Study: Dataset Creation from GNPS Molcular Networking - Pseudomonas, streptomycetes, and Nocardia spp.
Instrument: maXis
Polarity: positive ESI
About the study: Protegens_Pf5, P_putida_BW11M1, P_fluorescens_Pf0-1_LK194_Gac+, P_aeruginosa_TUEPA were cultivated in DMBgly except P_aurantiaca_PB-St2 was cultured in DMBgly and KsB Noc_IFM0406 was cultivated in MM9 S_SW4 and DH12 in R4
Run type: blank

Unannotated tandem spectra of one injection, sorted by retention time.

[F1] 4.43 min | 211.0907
Mass,Abundance
84.9598,26
167.0608,16
169.0762,139
170.0795,20
185.0711,25
192.0677,18
193.0763,435
194.0798,68
211.0869,999

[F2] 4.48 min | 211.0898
Mass,Abundance
84.9598,23
167.0606,15
169.0761,143
170.0797,20
185.0714,28
192.0684,20
193.0763,421
194.0797,65
211.0868,999

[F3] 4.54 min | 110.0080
Mass,Abundance
55.9348,496
55.9800,287
56.9642,263
60.9587,271
65.0381,159
66.0186,197
67.9348,550
67.9755,345
68.9347,163
68.9823,999
69.9716,201
69.9821,186
70.9796,252
71.9286,155
72.9370,805
78.9972,205
81.9377,360
82.0135,283
82.9807,538
85.0011,205
86.9930,937
89.9131,166
90.9479,232
92.0497,449
96.9891,550
97.9911,170
99.9486,368
105.0031,186

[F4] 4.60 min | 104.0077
Mass,Abundance
56.9651,999
58.0652,155
60.9570,177
60.9869,374
61.0065,96
62.9821,791
66.9833,101
70.0132,103
72.0087,114
74.0960,240
77.0383,142
78.9973,300
79.0180,429
80.9928,359
82.9798,452
82.9879,160
83.9743,96
84.9602,818
85.0884,94
88.0239,536
88.9917,153
89.9930,94
90.0227,153
90.9882,221
94.9798,107
97.0279,111
99.0030,181
104.0063,109

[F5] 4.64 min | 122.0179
Mass,Abundance
62.9825,50
64.9781,42
65.0385,749
66.0338,65
66.0413,46
78.0333,113
78.9846,999
79.9842,101
80.0501,73
84.9593,41
92.0496,884
93.0524,51
96.9956,508
99.9491,41
106.0042,37
120.0436,88
122.0209,68

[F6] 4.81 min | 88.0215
Mass,Abundance
55.9343,85
56.0126,67
56.9648,350
60.9860,187
70.0653,999
70.9418,70
71.9397,72
71.9912,81
72.9366,463
78.9832,57
78.9957,81
79.0184,109
82.9798,435
86.0602,83

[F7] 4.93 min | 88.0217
Mass,Abundance
53.9384,110
54.9371,81
56.9654,312
60.9572,172
68.0076,118
68.0493,167
69.0588,98
70.0650,999
70.9417,189
71.9404,69
72.9378,415
74.9374,110
74.9971,110
75.0244,91
78.9973,118
81.9377,383
82.9800,79
85.0151,76
86.0603,106

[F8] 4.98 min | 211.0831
Mass,Abundance
84.9597,22
167.0607,14
169.0764,147
170.0800,21
185.0711,26
192.0686,20
193.0763,468
194.0798,71
211.0870,999

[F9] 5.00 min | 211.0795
Mass,Abundance
84.9599,49
167.0607,35
169.0763,355
170.0795,44
185.0711,67
192.0683,58
193.0762,999
194.0795,143

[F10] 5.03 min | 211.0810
Mass,Abundance
84.9598,40
167.0610,31
169.0764,311
170.0795,47
185.0710,74
192.0687,54
193.0762,999
194.0796,146

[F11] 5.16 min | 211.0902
Mass,Abundance
84.9599,22
167.0605,15
169.0764,145
170.0796,19
185.0712,28
192.0683,19
193.0764,443
194.0797,66
211.0870,999

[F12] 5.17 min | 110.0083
Mass,Abundance
55.9572,77
56.9645,384
58.9616,74
66.0192,190
67.9351,84
67.9753,95
68.9344,136
68.9815,569
69.0455,93
69.9842,93
72.9366,131
78.9857,144
80.9408,72
80.9926,226
81.0306,88
81.9369,75
81.9614,77
82.9807,312
84.9598,140
85.9461,158
86.9933,586
87.0032,420
87.9939,86
90.9480,127
96.9884,217
99.9483,999
100.0225,104
105.0036,221

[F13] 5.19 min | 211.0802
Mass,Abundance
84.9598,44
169.0762,323
170.0796,39
185.0711,53
192.0691,59
193.0763,999
194.0795,146

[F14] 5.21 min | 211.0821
Mass,Abundance
84.9599,41
167.0610,34
169.0762,322
170.0799,43
185.0717,54
192.0687,53
193.0763,999
194.0799,139

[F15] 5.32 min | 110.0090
Mass,Abundance
55.9349,255
55.9808,238
56.9643,243
60.9612,112
66.0431,157
68.9817,848
69.9839,123
70.9432,134
72.9376,577
78.9978,120
80.9923,285
83.0173,129
84.9590,193
85.9869,118
86.9429,123
86.9928,856
87.0052,308
88.9905,196
89.9917,118
90.9479,604
92.0499,168
94.0276,120
95.9420,115
96.9886,437
97.9912,221
98.9856,333
99.9473,999
105.0038,333

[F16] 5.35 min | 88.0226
Mass,Abundance
56.9648,212
60.9574,80
60.9858,73
68.0492,58
69.0464,76
70.0648,999
72.9365,374
78.9839,71
78.9973,153
80.9402,73
81.9353,115
86.0171,82

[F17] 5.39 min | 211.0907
Mass,Abundance
84.9598,28
167.0608,17
169.0763,147
170.0795,23
185.0715,27
192.0681,20
193.0764,462
194.0795,72
211.0871,999

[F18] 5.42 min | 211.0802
Mass,Abundance
84.9597,44
169.0762,316
170.0798,46
185.0716,69
192.0688,56
193.0763,999
194.0796,148

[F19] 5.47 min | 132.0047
Mass,Abundance
56.9642,69
60.9865,286
62.9820,309
64.9877,55
74.0602,65
78.9975,410
80.9928,999
82.0663,55
82.9800,85
84.9604,163
86.0963,238
87.0999,55
88.0144,423
88.9519,131
88.9827,78
90.9770,371
90.9885,351
97.0080,83
98.9761,69
99.0032,520
104.0083,301
105.0455,56
106.9954,67
108.9876,473
115.9646,66
118.9830,350
122.0203,352
126.9991,127

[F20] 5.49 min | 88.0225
Mass,Abundance
55.9345,86
55.9813,191
56.9646,372
60.9578,137
60.9750,99
60.9852,146
65.0383,210
70.0652,999
70.9417,124
71.0682,130
72.9375,477
72.9726,169
74.9762,146
78.9848,210
80.9924,130
81.9365,353
82.9802,219

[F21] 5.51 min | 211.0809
Mass,Abundance
84.9596,50
167.0607,32
169.0762,344
170.0798,38
185.0712,71
192.0686,49
193.0762,999
194.0796,170

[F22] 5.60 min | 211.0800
Mass,Abundance
84.9597,47
169.0763,313
170.0793,49
185.0712,62
192.0689,52
193.0762,999
194.0795,157

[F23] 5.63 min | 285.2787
Mass,Abundance
67.0539,146
69.0702,262
70.0762,104
71.0856,346
89.0602,94
97.1008,224
112.9908,124
131.0020,709
146.0113,98
149.0114,262
151.0081,698
184.9413,110
206.9246,94
211.1313,94
213.9643,96
219.0176,106
226.9059,108
229.9541,170
232.9654,106
237.8790,172
243.2312,124
244.9342,116
244.9962,250
245.8944,142
262.9308,162
263.9059,999
264.9061,106
280.9422,126

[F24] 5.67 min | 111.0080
Mass,Abundance
55.9797,181
56.9645,999
66.0189,187
67.0183,189
67.9348,244
68.0485,99
68.9349,156
68.9819,629
69.9820,170
70.9421,151
71.9290,135
72.9363,431
75.9446,99
82.9809,137
83.0157,172
83.0608,105
86.9930,641
87.0038,189
87.9922,101
88.9890,93
92.0490,93
96.9876,170
98.9837,149
99.9483,782
105.0013,101
108.9481,130
108.9595,122
109.0864,93

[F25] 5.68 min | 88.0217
Mass,Abundance
56.9642,391
57.9368,57
60.9877,80
68.0513,95
70.0654,999
70.9421,75
71.0683,99
71.9401,93
72.0435,84
72.9376,431
73.9373,84
80.9870,71
82.9795,254

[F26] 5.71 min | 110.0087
Mass,Abundance
56.9648,607
60.9858,218
66.0186,132
67.9339,160
68.9816,739
70.0133,135
71.9301,152
71.9387,193
72.9370,494
74.9753,121
78.0407,141
80.0502,144
80.9941,179
82.9800,455
82.9978,135
86.9933,420
90.9472,265
92.0483,130
92.9840,124
96.0458,130
96.9878,287
97.9544,174
99.9477,999
100.9439,121
100.9901,237
105.0067,188
107.0006,141
108.0811,199

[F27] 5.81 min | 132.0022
Mass,Abundance
56.9648,199
58.9616,60
60.9863,529
62.9823,349
70.9795,73
71.9294,58
72.9362,66
78.9974,319
80.9928,999
82.9802,76
84.9594,311
86.0958,124
88.0142,346
88.9921,148
90.9767,162
90.9887,317
97.0070,100
97.9921,77
99.0039,675
104.0086,273
106.9916,135
108.9878,238
116.9316,163
118.9832,308
118.9948,67
122.0194,297
126.9986,304
130.0658,162

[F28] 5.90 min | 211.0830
Mass,Abundance
84.9597,22
167.0607,16
169.0762,147
170.0795,19
185.0714,31
192.0683,22
193.0762,449
194.0794,73
211.0869,999

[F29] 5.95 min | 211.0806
Mass,Abundance
84.9596,52
167.0610,32
169.0762,329
170.0793,49
185.0714,59
192.0684,56
193.0763,999
194.0796,148

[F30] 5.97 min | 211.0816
Mass,Abundance
84.9599,46
167.0608,33
169.0764,322
170.0796,39
185.0713,65
192.0688,55
193.0762,999
194.0798,154

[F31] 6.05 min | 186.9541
Mass,Abundance
55.9346,460
56.9648,155
72.9372,193
73.0103,141
81.0697,121
84.9599,700
89.9395,121
90.9480,287
97.9691,520
100.9325,100
102.0560,85
112.1099,124
113.9631,106
114.9711,141
115.9692,95
116.9279,105
116.9716,158
117.9343,97
118.9429,999
118.9668,95
119.9496,127
121.9658,205
124.9667,139
128.9373,333
131.0044,177
135.9446,128
136.9532,304
137.9527,116

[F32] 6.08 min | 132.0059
Mass,Abundance
56.9645,227
60.9860,207
62.9821,477
69.0326,73
78.9970,457
80.9928,999
82.9800,58
84.0815,61
84.9597,156
86.0965,174
87.0984,42
88.0140,292
88.9524,156
88.9923,51
90.9040,54
90.9769,191
90.9892,90
97.0077,96
98.9766,65
99.0032,587
103.0532,57
104.0085,133
108.9880,337
116.9306,68
118.9842,240
122.0200,230
124.0130,70
126.9983,188

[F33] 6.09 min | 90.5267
Mass,Abundance
55.9340,220
56.9654,348
57.9331,220
71.0686,190
72.9371,999
73.0464,190
76.0301,261
77.0406,149
80.9398,266
80.9787,174
81.9375,799
82.0137,743
86.9732,251
88.9513,169

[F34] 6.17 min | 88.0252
Mass,Abundance
55.9335,100
56.9651,310
57.9352,108
68.0491,95
70.0651,999
70.9419,147
71.0680,86
71.9402,76
72.9369,503
78.9984,95
80.9919,76
82.0131,88
83.9816,88
88.0266,122

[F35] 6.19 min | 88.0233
Mass,Abundance
55.9780,69
56.9646,464
68.0498,238
70.0649,999
70.9418,87
71.0680,90
71.9404,109
72.9371,448
78.9968,111
84.0156,154
85.9628,103

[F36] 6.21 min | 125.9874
Mass,Abundance
56.9651,49
78.0346,54
80.0493,116
82.9799,45
84.9598,999
85.9631,38
86.9930,33
102.9710,49
109.0278,33
116.9317,30
124.0143,55
124.0398,127

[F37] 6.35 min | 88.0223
Mass,Abundance
55.9804,87
56.9645,558
60.9742,80
67.9980,85
68.0501,97
70.0652,999
71.0390,64
71.0689,254
72.0456,97
72.9369,492
75.9955,90
79.0178,123
81.9367,221
82.9796,87
86.0958,92

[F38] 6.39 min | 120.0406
Mass,Abundance
60.9737,33
65.0385,619
72.0805,32
72.9362,41
78.9848,999
92.0496,622
93.0532,72
96.9952,323
97.9952,30
99.9469,36
120.0443,136

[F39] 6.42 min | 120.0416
Mass,Abundance
65.0385,678
66.0415,33
72.0800,82
72.9373,49
78.9848,999
79.9841,54
80.9818,74
90.9877,34
91.0549,62
92.0494,612
93.0533,40
96.9956,446
97.9944,32
118.0651,31
120.0451,114

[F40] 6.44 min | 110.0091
Mass,Abundance
55.9348,294
55.9803,125
56.9644,654
60.9562,91
66.0182,254
66.0340,110
67.9349,176
68.9819,999
69.0332,87
69.9833,207
81.9611,91
82.0105,91
82.0510,89
82.9447,106
82.9802,318
83.0681,112
84.9595,110
86.9759,165
86.9921,497
87.0046,262
90.9500,294
96.9882,235
98.9761,231
99.9477,565
100.9419,127
101.0262,159
105.0021,309
108.0810,148

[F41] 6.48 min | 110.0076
Mass,Abundance
56.9646,171
60.9576,80
65.0108,80
66.0186,76
67.9334,112
68.9821,882
69.9831,175
70.9797,149
72.9377,213
77.0001,74
78.9850,132
78.9946,83
80.9928,134
81.9377,196
82.0657,76
84.0129,78
85.9461,76
85.9854,78
86.9927,999
87.0065,138
90.9468,208
92.0498,159
96.9888,275
99.9481,661
100.9455,85
102.0045,85
105.0045,171
107.0015,72

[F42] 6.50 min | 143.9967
Mass,Abundance
55.9340,53
60.9866,261
62.9820,336
64.9777,49
71.0481,63
72.9379,55
78.9971,178
80.9928,577
82.9874,49
84.9594,330
88.9943,62
90.9886,248
91.0537,155
96.0903,38
97.0072,69
97.9691,167
99.0033,229
100.0743,58
101.0018,57
104.0088,603
106.0045,156
118.0651,308
118.9952,94
120.9890,50
122.0195,999
124.0156,220
124.0562,44
134.0103,94

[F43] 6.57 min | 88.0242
Mass,Abundance
55.9342,136
55.9805,227
56.9644,438
61.9279,71
62.9809,95
66.9869,86
67.0021,67
69.0710,88
70.0653,999
72.0432,88
72.9371,136
78.9854,158
79.0177,112
80.9916,60
81.9377,80
82.9812,78
83.9835,67
84.9384,67
86.0970,84

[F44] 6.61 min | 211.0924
Mass,Abundance
84.9597,52
169.0764,354
170.0799,43
185.0714,62
192.0688,54
193.0763,999
194.0797,160

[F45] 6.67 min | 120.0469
Mass,Abundance
56.9644,40
60.9866,53
65.0385,766
66.0418,103
72.0802,85
78.9846,999
80.9820,46
80.9928,42
90.9891,44
91.0524,32
92.0496,821
93.0527,119
96.9953,521
99.9484,36
120.0450,125

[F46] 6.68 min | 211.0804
Mass,Abundance
84.9596,46
169.0764,315
170.0799,39
185.0709,56
192.0683,47
193.0763,999
194.0798,149

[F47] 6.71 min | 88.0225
Mass,Abundance
55.0414,75
56.9648,619
57.9346,79
60.0440,87
60.9730,77
66.0187,83
68.0512,90
70.0657,999
71.0689,90
72.9362,435
78.9961,60
81.9374,269
82.9799,211
84.9461,79

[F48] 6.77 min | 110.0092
Mass,Abundance
55.9353,74
56.9651,271
60.9868,83
65.9401,83
66.0189,186
68.9820,999
69.0451,105
69.9830,278
70.9798,148
72.9374,269
78.9975,117
81.9377,271
82.0135,92
82.9807,473
82.9966,85
83.0137,74
85.0826,89
86.9924,831
87.0050,190
87.9949,145
90.9484,179
93.0460,81
95.0866,74
96.9890,352
98.9856,110
99.9491,636
101.9478,114
108.0796,78

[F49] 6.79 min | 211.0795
Mass,Abundance
84.9597,57
169.0762,329
170.0797,40
185.0711,51
192.0681,56
193.0763,999
194.0795,149

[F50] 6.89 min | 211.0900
Mass,Abundance
84.9599,22
169.0761,129
170.0800,20
185.0713,25
192.0685,22
193.0763,433
194.0793,65
211.0869,999

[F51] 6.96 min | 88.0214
Mass,Abundance
55.9339,156
55.9807,119
56.9643,568
57.9336,223
60.9865,112
62.9807,122
68.9421,80
70.0651,999
71.9392,91
72.9369,228
75.0262,93
80.9405,78
81.9377,280
81.9597,93
82.9797,327
